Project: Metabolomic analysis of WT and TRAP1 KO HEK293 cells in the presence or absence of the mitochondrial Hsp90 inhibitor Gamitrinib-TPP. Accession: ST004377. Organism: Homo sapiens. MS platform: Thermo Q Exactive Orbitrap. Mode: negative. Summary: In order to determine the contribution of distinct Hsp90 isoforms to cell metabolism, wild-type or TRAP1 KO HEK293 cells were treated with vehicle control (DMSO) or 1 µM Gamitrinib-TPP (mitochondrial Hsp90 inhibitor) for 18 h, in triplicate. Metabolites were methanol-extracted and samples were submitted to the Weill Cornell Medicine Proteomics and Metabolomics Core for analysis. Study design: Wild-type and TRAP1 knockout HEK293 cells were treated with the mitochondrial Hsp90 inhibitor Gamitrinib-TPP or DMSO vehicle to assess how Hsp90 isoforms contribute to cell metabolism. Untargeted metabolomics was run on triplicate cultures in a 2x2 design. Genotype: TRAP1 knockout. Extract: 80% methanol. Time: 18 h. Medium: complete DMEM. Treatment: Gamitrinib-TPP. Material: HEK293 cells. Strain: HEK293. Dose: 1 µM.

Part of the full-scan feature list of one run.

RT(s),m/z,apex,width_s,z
1287,190.062,2.6e4,5,-
1287,184.037,2.5e4,8,-
1287,123.039,2.5e4,14,-
1287,201.052,2.5e4,10,-
1287,170.047,2.4e4,5,-
1287,144.057,2.4e4,5,-
1287,181.073,2.3e4,9,-
1287,153.042,2.3e4,8,-
1287,172.063,2.3e4,5,-
1287,196.036,2.3e4,5,-
1287,189.042,2.2e4,8,-
1287,143.108,2.2e4,9,-
1287,146.010,2.2e4,6,-
1288,100.999,2.9e5,5,-
1288,112.004,2.3e5,6,-
1288,115.015,1.3e5,6,-
1288,109.004,1.2e5,6,-
1288,103.999,5.4e4,5,-
1288,107.997,5.0e4,5,-
1288,99.992,3.6e4,11,-
1288,83.997,3.6e4,5,-
1288,123.007,2.2e4,13,-
1289,74.025,2.2e5,5,-
1289,80.002,2.2e5,6,-
1289,89.043,1.5e5,10,-
1289,121.041,1.4e5,6,-
1289,89.996,1.0e5,5,-
1289,99.028,9.9e4,10,-
1289,83.001,9.1e4,5,-
1289,72.009,8.5e4,6,-
1289,94.030,5.5e4,9,-
1289,92.012,5.4e4,10,-
1289,106.017,5.4e4,9,-
1289,102.010,4.9e4,11,-
1290,73.017,1.5e5,5,-
1292,78.919,9.3e4,10,-
1293,93.009,2.8e5,4,-
1293,91.030,2.5e5,4,-
1293,94.981,2.4e5,10,-
1293,97.004,2.1e5,4,-
1293,119.035,1.8e5,4,-
1293,94.005,1.5e5,4,-
1293,90.020,1.4e5,10,-
1293,82.017,1.4e5,4,-
1293,242.985,1.2e5,13,-
1293,107.013,1.2e5,9,-
1293,89.015,7.3e4,4,-
1293,121.028,6.4e4,5,-
1293,103.018,6.0e4,5,-
1293,82.041,5.6e4,11,-
1293,105.046,5.5e4,9,-
1293,79.030,5.4e4,9,-
1293,96.020,5.3e4,10,-
1293,121.052,4.8e4,8,-
1293,94.041,4.5e4,11,-
1293,157.062,4.0e4,14,-
1293,105.009,3.7e4,4,-
1293,105.019,3.6e4,8,-
1293,114.031,3.6e4,11,-
1293,79.018,3.5e4,9,-
1293,121.004,3.2e4,6,-
1293,121.016,2.4e4,11,-
1293,112.028,2.3e4,11,-
1294,86.025,2.9e5,4,-
1294,136.052,2.6e5,5,-
1294,88.988,2.6e5,4,-
1294,100.004,2.4e5,4,-
1294,88.004,2.3e5,4,-
1294,87.009,2.1e5,4,-
1294,110.036,1.9e5,4,-
1294,74.025,1.9e5,4,-
1294,82.030,1.8e5,4,-
1294,89.024,1.6e5,4,-
1294,140.047,1.4e5,5,-
1294,152.047,1.4e5,4,-
1294,118.005,1.3e5,12,-
1294,139.051,1.3e5,5,-
1294,121.041,1.2e5,4,-
1294,118.015,1.2e5,4,-
1294,101.036,1.0e5,10,-
1294,87.020,8.5e4,4,-
1294,101.024,6.9e4,4,-
1294,120.057,6.8e4,6,-
1294,117.031,6.6e4,13,-
1294,96.033,5.6e4,11,-
1294,118.999,5.5e4,12,-
1294,168.041,4.7e4,5,-
1294,116.983,4.3e4,5,-
1294,112.015,4.2e4,5,-
1294,141.021,3.7e4,9,-
1294,159.031,3.5e4,4,-
1294,112.052,3.1e4,14,-
1294,100.988,2.6e4,8,-
1298,80.917,9.6e4,4,-
1298,92.011,6.0e4,4,-
1300,78.919,2.8e5,5,-
1300,230.986,2.4e5,6,1
1300,397.963,2.3e5,6,1
1300,215.983,2.2e5,6,-
1300,449.972,2.1e5,6,-
